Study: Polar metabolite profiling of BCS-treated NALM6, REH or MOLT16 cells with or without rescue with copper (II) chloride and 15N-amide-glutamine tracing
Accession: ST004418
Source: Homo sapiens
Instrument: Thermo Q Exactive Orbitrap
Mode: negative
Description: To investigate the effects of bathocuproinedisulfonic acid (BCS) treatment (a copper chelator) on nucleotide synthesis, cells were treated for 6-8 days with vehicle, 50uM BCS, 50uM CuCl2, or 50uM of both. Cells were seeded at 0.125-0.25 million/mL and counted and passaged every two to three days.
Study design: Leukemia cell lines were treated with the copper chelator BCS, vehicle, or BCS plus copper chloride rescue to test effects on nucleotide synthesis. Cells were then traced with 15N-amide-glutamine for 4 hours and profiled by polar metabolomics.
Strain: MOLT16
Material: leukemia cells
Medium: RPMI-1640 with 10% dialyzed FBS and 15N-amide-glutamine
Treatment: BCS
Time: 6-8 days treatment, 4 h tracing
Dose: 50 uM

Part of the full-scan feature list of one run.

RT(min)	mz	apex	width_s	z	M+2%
11.18	113.026	1.4e5	27	-	-
11.18	236.998	1.4e5	4	-	-
11.20	402.996	6.3e5	15	1	-
11.20	362.052	1.8e5	14	-	-
11.21	176.021	2.9e5	13	-	-
11.21	135.021	2.6e5	12	-	-
11.21	422.788	2.6e5	6	-	-
11.21	135.043	2.2e5	7	-	-
11.21	380.037	1.9e5	26	-	-
11.21	104.036	1.9e5	13	-	-
11.21	200.987	1.4e5	6	-	-
11.23	115.042	2.1e5	37	-	-
11.23	199.171	1.9e5	24	-	-
11.23	99.020	1.5e5	40	-	-
11.25	351.038	1.4e6	43	-	-
11.25	423.250	2.6e5	5	-	-
11.26	99.009	8.8e5	6	-	-
11.26	135.041	3.7e5	25	-	-
11.26	422.985	2.8e5	10	-	-
11.26	338.074	1.6e5	25	-	-
11.26	168.014	1.4e5	12	-	-
11.28	380.065	3.8e5	16	1	-
11.28	368.009	1.8e5	13	-	-
11.28	394.993	1.6e5	139	-	-
11.31	452.994	3.4e5	34	-	-
11.31	154.016	2.6e5	6	-	-
11.31	309.047	2.6e5	14	-	-
11.31	272.001	1.5e5	11	-	-
11.33	176.034	1.8e6	12	-	-
11.33	228.997	1.2e6	48	-	-
11.33	71.014	4.0e5	22	-	-
11.33	423.255	2.0e5	12	-	-
11.33	106.024	1.8e5	16	-	-
11.33	424.056	1.6e5	13	-	-
11.33	259.023	1.3e5	9	-	-
11.36	363.038	4.7e5	19	-	-
11.36	310.989	4.0e5	45	1	-
11.36	114.021	3.2e5	13	-	-
11.36	445.005	1.7e5	36	-	-
11.36	388.967	1.5e5	26	-	-
11.36	136.037	1.4e5	13	-	-
11.38	135.027	7.3e5	10	-	-
11.38	317.016	3.0e5	12	-	-
11.38	88.041	2.0e5	12	-	-
11.38	267.036	1.5e5	13	-	-
11.38	480.984	1.3e5	27	-	-
11.40	391.034	5.4e5	28	-	-
11.40	602.988	2.1e5	22	-	-
11.40	390.037	1.6e5	21	-	-
11.41	158.011	2.8e5	37	-	-
11.41	151.995	1.4e5	39	-	-
11.43	111.011	1.9e6	34	-	-
11.43	201.053	4.2e5	12	-	-
11.43	372.004	2.2e5	14	1	-
11.45	459.002	7.0e5	37	-	-
11.45	438.995	1.7e5	27	-	-
11.45	261.949	9.0e5	15	-	-
11.45	135.073	5.0e5	6	-	-
11.45	88.004	3.9e5	298	-	-
11.45	153.032	1.5e5	27	-	-
11.45	213.021	1.3e5	28	-	-
11.48	87.009	1.1e6	10	-	-
11.48	341.073	6.9e5	13	1	-
11.48	112.990	2.7e5	7	-	-
11.48	232.028	2.4e5	27	-	-
11.50	214.018	5.2e5	40	-	-
11.50	146.019	2.5e5	67	-	-
11.50	144.032	2.1e5	48	-	-
11.50	451.074	1.8e5	15	-	-
11.50	285.073	1.6e5	8	-	-
11.50	351.058	1.4e5	25	-	-
11.50	394.987	1.4e5	118	-	-
11.53	134.048	3.9e5	15	-	-
11.53	303.084	3.6e5	12	-	-
11.53	421.056	1.6e5	22	-	-
11.55	421.043	1.2e6	23	-	-
11.55	403.032	6.0e5	21	-	-
11.55	184.987	2.9e5	15	-	-
11.55	277.057	2.6e5	15	-	-
11.55	154.977	1.7e5	12	-	-
11.57	334.011	1.4e6	12	-	-
11.58	87.009	9.8e5	7	-	-
11.58	206.032	7.4e5	22	-	-
11.58	263.022	4.1e5	10	-	-
11.58	246.991	2.2e5	7	-	-
11.58	402.012	2.1e5	17	-	-
11.58	316.013	1.6e5	10	-	-
11.58	403.045	1.5e5	15	-	-
11.58	308.026	1.3e5	10	-	-
11.60	149.011	6.9e5	13	-	-
11.60	135.026	5.8e5	13	-	-
11.60	334.023	3.8e5	10	1	-
11.60	667.025	2.7e5	33	-	-
11.60	365.018	2.1e5	10	1	-
11.60	368.978	1.8e5	9	-	-
11.60	245.031	1.6e5	18	-	-
11.60	319.012	1.6e5	12	-	-
11.60	197.997	1.5e5	10	-	-
11.60	162.042	1.4e5	19	-	-
11.62	235.047	2.7e5	15	-	-
11.62	488.052	1.9e5	14	-	-
11.63	239.005	3.7e5	26	-	-
11.63	350.054	2.1e5	15	-	-
11.63	359.074	1.9e5	13	1	-
11.63	261.967	1.4e5	11	-	-
11.63	135.041	1.3e5	12	-	-
11.65	275.042	1.5e5	18	-	-
11.65	188.021	1.0e6	39	-	-
11.65	405.032	3.7e5	17	-	-
11.65	293.050	3.3e5	22	-	-
11.65	333.047	2.1e5	14	-	-
11.65	303.017	1.5e5	10	-	-
11.65	129.004	1.3e5	34	-	-
11.65	87.020	1.3e5	91	-	-
11.67	295.031	1.6e5	10	-	-
11.68	335.044	5.1e5	18	-	-
11.68	197.978	1.6e5	19	-	-
11.68	258.986	1.5e5	3	-	-
11.70	117.021	8.3e5	6	-	-
11.70	365.035	3.4e5	27	-	-
11.70	134.990	3.1e5	13	-	-
11.70	112.990	2.3e5	22	-	-
11.70	129.058	1.5e5	368	-	-
11.72	669.041	1.6e5	9	1	-
11.73	337.023	5.0e5	10	1	-
11.73	237.026	4.2e5	27	-	-
11.73	450.090	2.0e5	16	-	-
11.73	265.057	1.9e5	12	-	-
11.73	336.027	1.5e5	9	-	-
11.75	367.051	4.0e5	12	1	-
11.75	461.017	1.8e5	12	-	-
11.75	440.999	1.6e5	11	1	-
11.75	406.044	1.0e6	18	-	-
11.75	417.053	5.8e5	10	1	-
11.75	362.085	4.4e5	16	1	-
11.75	126.021	2.1e5	73	-	-
11.75	737.998	1.8e5	13	-	-
11.75	323.061	1.4e5	14	-	-
11.75	170.011	1.4e5	37	-	-
11.75	179.021	1.4e5	21	-	-
11.75	343.032	1.4e5	19	-	-
11.77	439.035	9.8e5	12	1	-
11.77	353.054	1.9e5	10	-	-
11.78	312.009	7.7e5	38	-	-
11.78	348.058	2.8e5	19	-	-
11.78	408.048	2.8e5	10	-	-
11.78	134.049	2.5e5	28	-	-
11.78	279.036	2.2e5	12	-	-
11.78	410.103	2.1e5	13	-	-
11.78	410.048	1.3e5	10	1	-
11.80	405.048	2.9e5	18	-	-
11.80	671.057	2.8e5	9	1	-
11.80	87.009	1.6e6	25	-	-
11.80	267.036	9.5e5	15	1	-
11.80	578.961	3.3e5	20	1	17
11.80	140.982	3.1e5	10	-	-
11.80	442.054	2.7e5	11	-	-
11.80	148.035	2.2e5	18	-	-
11.80	285.026	2.0e5	15	1	-
11.80	383.065	1.9e5	7	-	-
11.80	193.036	1.7e5	16	-	-
11.83	100.989	1.8e6	13	-	-
11.83	443.014	4.0e5	12	1	-
11.83	673.071	3.8e5	10	1	-
11.83	419.069	2.7e5	9	-	-
11.83	453.090	2.6e5	25	1	-
11.83	611.146	2.4e5	16	1	23
11.83	314.007	2.1e5	33	-	-
11.83	485.060	2.0e5	7	-	-
11.85	441.051	2.0e6	11	-	-
11.85	409.100	8.9e5	21	-	-
11.85	449.037	2.5e5	12	-	-
11.85	397.062	2.1e5	19	-	-
11.85	457.025	1.9e5	10	1	-
11.85	165.100	1.5e5	13	-	-
11.87	242.032	5.8e5	13	1	-
11.88	617.154	6.9e5	12	1	16
11.88	322.972	4.3e5	12	1	-
11.88	588.076	2.4e5	11	-	-
11.88	305.063	2.0e5	12	1	-
11.88	439.022	1.7e5	17	-	-
11.88	651.077	1.6e5	9	1	18
11.90	306.016	1.7e6	9	-	-
11.90	304.997	1.4e6	10	1	-
11.90	336.058	6.8e5	18	1	-
11.90	340.983	4.0e5	13	1	-
11.90	245.012	2.5e5	11	-	-
11.90	308.073	2.1e5	9	2	-
11.90	410.991	1.9e5	11	-	-
11.90	232.011	1.6e5	19	-	-
11.90	531.033	1.5e5	10	1	-
11.92	304.000	3.2e5	10	-	-
11.93	393.049	1.5e6	3	-	-
11.93	273.007	1.2e6	3	-	-
11.93	257.982	1.1e6	3	-	-
11.93	409.044	1.1e6	15	-	-
11.93	381.049	8.6e5	3	1	-
11.93	423.058	6.9e5	15	-	-
11.93	391.033	6.2e5	3	-	-
11.93	233.012	6.0e5	6	-	-
